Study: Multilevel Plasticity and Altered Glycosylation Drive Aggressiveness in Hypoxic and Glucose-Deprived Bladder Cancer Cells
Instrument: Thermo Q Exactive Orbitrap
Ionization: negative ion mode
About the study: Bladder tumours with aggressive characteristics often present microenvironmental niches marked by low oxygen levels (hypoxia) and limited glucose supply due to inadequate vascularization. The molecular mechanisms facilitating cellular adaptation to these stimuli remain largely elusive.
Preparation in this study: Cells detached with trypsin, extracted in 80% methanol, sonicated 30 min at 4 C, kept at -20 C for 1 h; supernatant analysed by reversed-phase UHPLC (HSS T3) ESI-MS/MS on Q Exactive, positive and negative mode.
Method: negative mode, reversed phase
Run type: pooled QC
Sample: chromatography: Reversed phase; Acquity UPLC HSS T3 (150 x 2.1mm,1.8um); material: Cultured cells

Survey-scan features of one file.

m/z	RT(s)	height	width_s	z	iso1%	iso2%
190.8428	549	8.2e4	43	-	-	-
157.0112	549	6.2e4	123	-	-	-
836.5839	549	4.5e4	87	-	-	-
824.5481	549	4.4e4	90	-	-	-
245.8954	551	2.1e5	38	-	-	-
174.0017	551	1.9e5	69	-	-	-
299.2025	551	1.2e5	4	-	-	-
191.8585	551	6.3e4	42	-	-	-
297.2444	552	5.5e5	10	1	19	-
225.1863	552	1.2e5	15	-	-	-
333.2214	552	6.4e4	12	-	-	-
585.3543	553	1.8e5	8	1	35	-
213.1862	553	1.5e5	10	-	-	-
558.3352	553	1.3e5	8	-	-	-
103.9723	553	8.3e4	105	-	-	-
176.8745	553	4.9e4	50	-	-	-
886.5576	553	4.8e4	99	-	-	-
719.5376	555	1.7e5	61	1	45	-
737.5406	555	9.2e4	97	1	44	-
736.5272	555	5.1e4	64	-	-	-
92.0244	555	4.1e4	115	-	-	-
173.8286	556	1.7e5	88	-	-	-
748.5173	556	1.6e5	115	-	-	-
189.8614	557	8.9e4	34	-	-	-
219.8456	557	6.3e4	26	-	-	-
257.2129	559	8.4e4	12	-	-	-
506.3264	559	7.7e4	8	-	-	-
360.9711	559	5.9e4	151	-	-	-
221.8427	559	4.4e4	27	-	-	-
259.8170	560	2.6e5	26	-	-	-
358.9738	560	8.8e4	275	-	-	-
740.5009	560	4.9e4	79	-	-	-
211.1340	561	5.8e4	19	-	-	-
256.8226	561	5.2e4	29	-	-	-
269.2131	563	3.3e5	7	-	-	-
222.8301	563	7.7e4	26	-	-	-
258.8197	563	6.0e4	25	-	-	-
253.8275	563	4.9e4	25	-	-	-
121.9432	564	1.2e5	176	-	-	-
224.8272	564	7.0e4	33	-	-	-
201.9061	566	9.8e4	76	-	-	-
213.8794	566	6.5e4	30	-	-	-
392.9351	566	6.4e4	135	-	-	-
183.0540	566	6.1e4	92	-	-	-
394.9320	566	5.6e4	46	-	-	-
750.5822	566	4.1e4	81	-	-	-
271.2288	567	5.3e5	7	1	16	-
193.8155	570	1.0e5	33	-	-	-
319.2290	570	8.7e4	5	-	-	-
749.5177	570	6.9e4	99	-	-	-
146.9604	570	5.8e4	11	-	-	-
157.8621	570	5.6e4	42	-	-	-
594.3800	570	5.5e4	11	-	-	-
153.8680	571	5.6e5	49	-	-	-
155.8651	571	3.7e5	49	-	-	-
275.1662	571	1.0e5	18	-	-	-
156.8654	571	5.2e4	60	-	-	-
182.9232	571	5.1e4	12	-	-	-
198.8082	571	5.0e4	35	-	-	-
201.8020	572	2.3e5	31	-	-	-
154.8681	572	7.4e4	42	-	-	-
377.2742	572	5.8e4	147	-	-	-
128.0346	572	4.9e4	166	-	-	-
765.5613	574	6.1e4	92	-	-	-
466.3332	574	5.8e4	8	-	-	-
147.0305	574	4.6e4	56	-	-	-
125.8992	574	4.3e4	19	-	-	-
112.9920	578	9.3e4	15	-	-	-
406.9506	581	6.4e4	155	-	-	-
374.9865	581	5.0e4	105	-	-	-
370.9924	582	4.8e4	108	-	-	-
369.2060	583	1.3e5	4	-	-	-
386.1962	583	8.6e4	4	-	-	-
183.0037	585	1.2e5	15	-	-	-
146.9765	585	7.1e4	10	-	-	-
601.5184	585	5.0e4	52	-	-	-
140.9853	587	1.7e5	7	-	-	-
239.2021	587	8.5e4	11	-	-	-
372.9895	587	7.4e4	266	-	-	-
251.2023	589	3.2e5	7	-	-	-
576.3345	589	2.0e5	9	1	39	-
112.9907	589	1.2e5	12	-	-	-
549.3154	589	9.8e4	8	1	37	37
182.9234	589	6.2e4	14	-	-	-
408.9476	589	5.7e4	38	-	-	-
294.9831	589	5.2e4	159	-	-	-
187.0134	590	4.5e5	151	-	-	-
277.1817	591	1.5e5	12	-	-	-
277.2181	594	2.3e5	10	1	22	-
165.0405	595	4.7e5	7	-	-	-
223.0286	595	3.4e5	7	-	-	-
240.0589	595	1.5e5	5	-	-	-
241.0570	595	1.2e5	7	-	-	-
146.9549	595	1.1e5	31	-	-	-
552.3691	595	9.0e4	12	1	34	-
746.5552	595	4.6e4	45	-	-	-
128.9961	597	2.0e5	130	-	-	-
134.8864	597	1.3e5	14	-	-	-
112.9789	597	1.3e5	14	-	-	-
455.2258	597	7.2e4	8	-	-	-
356.2067	597	6.7e4	11	-	-	-
339.2163	597	6.3e4	7	-	-	-
118.8989	597	4.6e4	65	-	-	-
134.9036	598	1.6e5	11	-	-	-
230.1401	598	1.6e5	118	-	-	-
146.9763	598	1.0e5	12	-	-	-
334.2246	598	9.0e4	8	-	-	-
133.0134	598	6.4e4	69	-	-	-
307.2056	598	4.9e4	5	-	-	-
116.9352	598	4.9e4	16	-	-	-
295.1899	600	2.8e5	8	-	-	-
312.1803	600	1.7e5	5	-	-	-
323.1906	600	8.1e4	5	-	-	-
218.1036	600	7.5e4	91	-	-	-
134.8886	600	7.4e4	24	-	-	-
112.9806	600	6.2e4	30	-	-	-
136.8991	600	5.9e4	10	-	-	-
136.9003	600	5.3e4	12	-	-	-
112.9523	600	5.2e4	27	-	-	-
281.2494	600	4.4e4	126	-	-	-
112.9912	601	1.6e5	11	-	-	-
125.8993	601	6.0e4	22	-	-	-
146.0197	601	4.8e4	15	-	-	-
103.0027	601	4.4e4	64	-	-	-
134.9020	602	1.8e5	11	-	-	-
183.0012	602	1.6e5	23	-	-	-
146.9745	602	1.1e5	23	-	-	-
745.5535	602	9.2e4	46	-	-	-
159.9387	602	6.6e4	64	-	-	-
116.9344	602	5.2e4	33	-	-	-
125.8990	604	5.7e4	19	-	-	-
602.3502	605	1.9e5	5	-	-	-
182.9736	605	1.5e5	12	-	-	-
112.9775	605	1.4e5	12	-	-	-
575.3309	605	9.4e4	4	-	-	-
160.9350	606	2.5e5	70	-	-	-
134.8847	606	1.8e5	9	-	-	-
136.8977	606	7.8e4	22	-	-	-
136.8818	606	6.1e4	19	-	-	-
283.2440	608	3.9e5	5	-	-	-
363.2109	608	2.9e5	5	-	-	-
395.2216	608	2.5e5	5	-	-	-
412.2119	608	2.1e5	5	-	-	-
511.2304	608	1.5e5	5	-	-	-
117.0199	608	1.1e5	58	-	-	-
366.9857	608	1.0e5	151	-	-	-
112.9981	608	9.0e4	54	-	-	-
273.0212	609	8.7e4	53	-	-	-
285.0089	610	4.4e4	87	-	-	-
321.2057	612	1.7e5	7	-	-	-
338.1961	612	1.7e5	7	-	-	-
349.2064	612	8.7e4	5	-	-	-
134.9368	612	6.3e4	9	-	-	-
299.2237	612	5.9e4	15	-	-	-
437.2147	612	5.9e4	8	-	-	-
297.2444	613	3.4e5	11	1	18	-
360.2404	613	4.6e4	13	-	-	-
375.2765	614	5.0e5	4	-	-	-
529.3189	614	1.1e5	5	-	-	-
134.8536	614	6.4e4	28	-	-	-
412.3082	616	7.4e4	4	-	-	-
307.9949	616	6.8e4	66	-	-	-
681.2990	617	6.7e5	4	1	35	-
698.2894	617	5.7e5	5	1	38	-
388.2119	618	1.7e5	5	-	-	-
371.2215	618	1.3e5	5	-	-	-
339.2106	618	1.1e5	5	-	-	-
487.2305	618	1.1e5	5	-	-	-
172.0025	623	4.8e4	82	-	-	-
255.0104	624	4.6e4	51	-	-	-
112.9903	625	8.9e4	9	-	-	-
134.8513	625	8.2e4	20	-	-	-
501.9461	625	4.3e4	35	-	-	-
348.9750	625	4.1e4	129	-	-	-
172.0392	627	6.8e5	53	1	4	36
137.8911	627	6.1e5	46	1	5	-
235.9886	627	2.3e5	120	-	-	-
299.1984	627	1.5e5	59	-	-	-
138.8893	627	1.4e5	58	-	-	-
134.8887	627	1.0e5	59	-	-	-
362.1945	627	6.1e4	84	-	-	-
203.0560	627	4.8e4	86	-	-	-
401.2921	628	1.9e5	5	-	-	-
291.2339	628	1.4e5	4	-	-	-
134.8993	628	1.2e5	31	-	-	-
134.9355	628	1.1e5	26	-	-	-
134.9038	628	9.5e4	12	-	-	-
134.8897	628	9.4e4	22	-	-	-
391.2636	628	9.3e4	5	-	-	-
182.9750	628	8.7e4	12	-	-	-
364.2119	628	5.7e4	5	-	-	-
182.9816	628	5.1e4	20	-	-	-
134.9107	628	4.2e4	17	-	-	-
150.0666	629	1.3e5	171	-	-	-
183.0029	629	7.6e4	22	-	-	-
241.2178	631	3.2e5	5	-	-	-
313.2758	631	1.8e5	4	-	-	-
499.9490	631	4.4e4	34	-	-	-
268.0059	631	4.1e4	40	-	-	-
347.0133	632	5.7e4	11	-	-	-
139.0063	633	5.5e5	15	-	-	-
285.2444	633	6.7e4	11	-	-	-
125.8993	633	6.4e4	24	-	-	-
116.9338	633	4.3e4	32	-	-	-
169.8771	635	8.6e4	58	-	-	-
299.2601	636	8.0e4	5	-	-	-
293.1365	636	4.6e4	35	-	-	-
329.2496	639	4.3e5	5	-	-	-
401.2921	639	2.0e5	5	-	-	-
183.0041	639	6.4e4	21	-	-	-
145.9947	639	6.2e4	30	-	-	-
136.9003	639	6.0e4	33	-	-	-
551.3310	640	5.6e5	5	1	32	37
443.2779	640	7.8e4	124	-	-	-
267.2338	641	4.1e5	5	1	20	-
305.2495	643	6.3e5	5	1	19	-
355.2654	643	2.8e5	5	-	-	-
146.9569	644	8.2e4	15	-	-	-
133.0513	644	6.6e4	100	-	-	-
112.9814	644	5.8e4	37	-	-	-
146.9604	644	5.4e4	20	-	-	-
147.0072	647	1.8e5	27	-	-	-
146.9743	647	1.5e5	12	-	-	-
112.9981	647	1.5e5	31	-	-	-
146.0570	647	6.4e4	28	-	-	-
116.9349	647	6.2e4	15	-	-	-
125.9356	647	5.4e4	31	-	-	-
246.0071	647	4.1e4	24	-	-	-
147.0134	648	5.9e5	25	-	-	-
137.9859	648	2.1e5	29	-	-	-
112.9905	648	2.1e5	12	-	-	-
134.9019	648	1.4e5	27	-	-	-
125.8993	648	1.0e5	16	-	-	-
577.3468	649	4.9e5	5	-	-	-
265.0306	649	3.9e5	7	-	-	-
265.1046	649	2.6e5	8	-	-	-
807.5260	649	2.3e5	5	-	-	-
265.1965	649	2.1e5	7	-	-	-
579.3429	649	1.8e5	4	-	-	-
199.0136	649	5.9e4	180	-	-	-
221.8008	649	4.4e4	17	-	-	-
123.0304	651	6.7e5	32	-	-	-
142.9233	651	4.2e5	29	-	-	-
365.0744	651	1.8e5	8	-	-	-
146.0200	651	1.7e5	23	-	-	-
134.9027	651	1.2e5	28	-	-	-
178.8150	651	7.4e4	27	-	-	-
301.0952	651	5.5e4	7	-	-	-
79.9559	651	5.3e4	43	-	-	-
176.8170	651	4.5e4	23	-	-	-
323.1072	651	4.3e4	7	-	-	-
402.2193	652	3.8e5	9	1	14	-
146.0001	652	2.7e5	12	-	-	-
112.9772	652	2.6e5	12	-	-	-
239.0600	652	2.0e5	7	-	-	-
366.1006	652	1.6e5	11	-	-	-
79.9557	652	1.5e5	9	-	-	-
449.1451	652	1.1e5	9	-	-	-
371.0922	652	9.6e4	8	-	-	-
95.9506	652	9.2e4	7	-	-	-
334.1528	652	7.9e4	8	-	-	-
182.9739	652	7.1e4	35	-	-	-
297.9855	652	6.7e4	24	-	-	-
389.1877	652	5.4e4	5	-	-	-
248.9928	652	4.9e4	19	-	-	-
101.0009	652	4.8e4	21	-	-	-
161.8843	652	4.1e4	29	-	-	-
243.8998	653	3.9e5	24	-	-	-
112.9782	653	2.9e5	9	-	-	-
227.9741	653	2.7e5	71	-	-	-
131.0357	653	2.5e5	314	-	-	-
134.8850	653	1.9e5	13	-	-	-
146.9552	653	1.7e5	13	-	-	-
118.0078	653	1.2e5	12	-	-	-
145.9948	653	1.1e5	19	-	-	-
141.9137	653	1.0e5	11	-	-	-
248.9524	653	9.6e4	13	-	-	-
125.9201	653	9.2e4	11	-	-	-
113.0174	653	9.0e4	22	-	-	-
133.0149	653	8.5e4	21	-	-	-
293.1802	653	7.7e4	47	-	-	-
248.0158	653	7.6e4	130	-	-	-
114.9890	653	7.3e4	73	-	-	-
136.8822	653	5.5e4	15	-	-	-
117.9967	653	4.9e4	12	-	-	-
144.9816	653	4.9e4	21	-	-	-
115.9129	653	4.6e4	24	-	-	-
130.9832	653	4.3e4	11	-	-	-
242.1769	655	1.8e5	7	-	-	-
125.8992	655	1.2e5	7	-	-	-
162.9025	655	5.0e4	61	-	-	-
265.2598	656	1.3e5	9	-	-	-
146.9763	656	1.2e5	28	-	-	-
118.0227	656	9.6e4	19	-	-	-
146.9590	656	9.1e4	35	-	-	-
146.0157	656	8.3e4	29	-	-	-
125.9369	656	6.3e4	8	-	-	-
145.0011	656	4.3e4	29	-	-	-
293.2498	656	4.2e4	8	-	-	-
112.9879	657	1.3e5	58	-	-	-
141.9331	657	6.9e4	21	-	-	-
378.9856	657	4.3e4	39	-	-	-
331.2653	659	6.7e5	5	1	25	-
143.0707	659	4.8e4	17	-	-	-
122.0352	659	4.7e4	44	-	-	-
98.7258	659	4.4e4	7	-	-	-
196.8530	660	1.5e5	44	-	-	-
262.0101	660	6.6e4	90	-	-	-
198.8506	660	6.0e4	48	-	-	-
93.0196	660	4.7e4	69	-	-	-
340.2117	661	1.5e5	8	-	-	-
194.8556	661	1.5e5	62	-	-	-
98.6152	661	1.3e5	12	-	-	-
351.2220	661	8.9e4	5	-	-	-
124.9832	661	8.1e4	46	-	-	-
98.6133	661	7.8e4	11	-	-	-
163.9115	661	7.0e4	76	-	-	-
98.7267	661	6.0e4	7	-	-	-
185.0578	661	5.1e4	50	-	-	-
308.1595	661	4.5e4	24	-	-	-
221.8749	661	4.2e4	33	-	-	-
162.9132	663	2.6e5	74	-	-	-
301.2393	663	2.2e5	5	-	-	-
159.9192	663	1.4e5	142	-	-	-
203.8185	663	4.4e4	32	-	-	-
357.9794	663	4.1e4	8	-	-	-
125.8993	664	1.4e5	17	-	-	-
149.0100	664	7.7e4	297	-	-	-
212.9795	665	4.1e4	15	-	-	-
468.9743	666	4.2e4	7	-	-	-
113.0164	669	1.0e5	49	-	-	-
164.9859	669	5.5e4	58	-	-	-
129.9905	670	2.4e5	54	-	-	-
169.9283	670	2.4e5	54	-	-	-
253.0761	670	9.1e4	62	-	-	-
138.9699	670	4.3e4	92	-	-	-
179.9582	670	4.2e4	33	-	-	-
299.2600	672	2.2e5	13	1	22	-
327.2551	672	2.0e5	9	-	-	-
317.2262	672	1.9e5	5	-	-	-
366.2272	672	9.9e4	5	-	-	-
362.2561	672	9.0e4	9	-	-	-
167.0015	672	6.4e4	45	-	-	-
305.0711	672	5.7e4	46	-	-	-
165.0411	672	5.6e4	43	-	-	-
239.0237	672	4.2e4	11	-	-	-
180.9810	673	5.4e4	47	-	-	-
237.0443	673	4.4e4	28	-	-	-
146.9593	674	8.9e4	29	-	-	-
113.9880	676	3.2e5	93	-	-	-
162.9394	676	3.1e5	51	-	-	-
163.9078	676	2.1e5	84	-	-	-
125.8993	676	1.7e5	8	-	-	-
768.5221	676	8.4e4	55	-	-	-
95.9157	676	5.8e4	29	-	-	-
152.0018	676	5.7e4	53	-	-	-
197.0123	676	5.2e4	54	-	-	-
294.9832	676	4.5e4	14	-	-	-
277.1851	676	4.3e4	5	-	-	-
221.8007	676	4.3e4	16	-	-	-
78.9177	677	7.5e4	25	-	-	-
795.5440	677	5.6e4	42	-	-	-
293.1415	677	5.2e4	7	-	-	-
195.0333	677	4.7e4	49	-	-	-
199.0489	677	4.7e4	28	-	-	-
84.9501	678	4.1e5	55	-	-	-
393.2791	678	2.8e5	5	-	-	-
136.9906	678	8.9e4	66	-	-	-
80.9157	678	7.1e4	45	-	-	-
248.8687	678	5.3e4	30	-	-	-
125.9327	680	5.6e4	43	-	-	-
170.9964	680	5.0e4	44	-	-	-
251.0601	680	4.2e4	25	-	-	-
178.9770	681	7.0e4	58	-	-	-
183.0044	681	4.1e4	11	-	-	-
248.9685	682	1.8e5	28	-	-	-
122.9750	682	1.8e5	67	-	-	-
321.1752	682	9.6e4	5	-	-	-
145.9646	682	9.5e4	16	-	-	-
134.9037	682	8.2e4	9	-	-	-
110.0060	682	7.7e4	46	-	-	-
339.2009	682	7.1e4	22	-	-	-
598.5187	682	6.4e4	22	-	-	-
125.9229	682	5.3e4	18	-	-	-
190.0368	682	4.7e4	13	-	-	-
321.2211	682	4.1e4	21	-	-	-
793.5381	684	3.9e5	67	-	-	-
124.0144	684	2.0e5	275	-	-	-
146.0036	684	1.5e5	18	-	-	-
141.9172	684	6.3e4	30	-	-	-
700.5033	684	5.9e4	28	-	-	-
222.7915	684	5.2e4	25	-	-	-
159.9783	684	4.8e4	44	-	-	-
307.2653	685	3.1e5	9	-	-	-
136.0145	685	2.0e5	294	-	-	-
269.2495	685	1.1e5	10	-	-	-
845.5685	685	5.6e4	38	-	-	-
112.9920	686	2.3e5	13	-	-	-
84.9896	686	2.0e5	73	-	-	-
146.9759	686	1.7e5	16	-	-	-
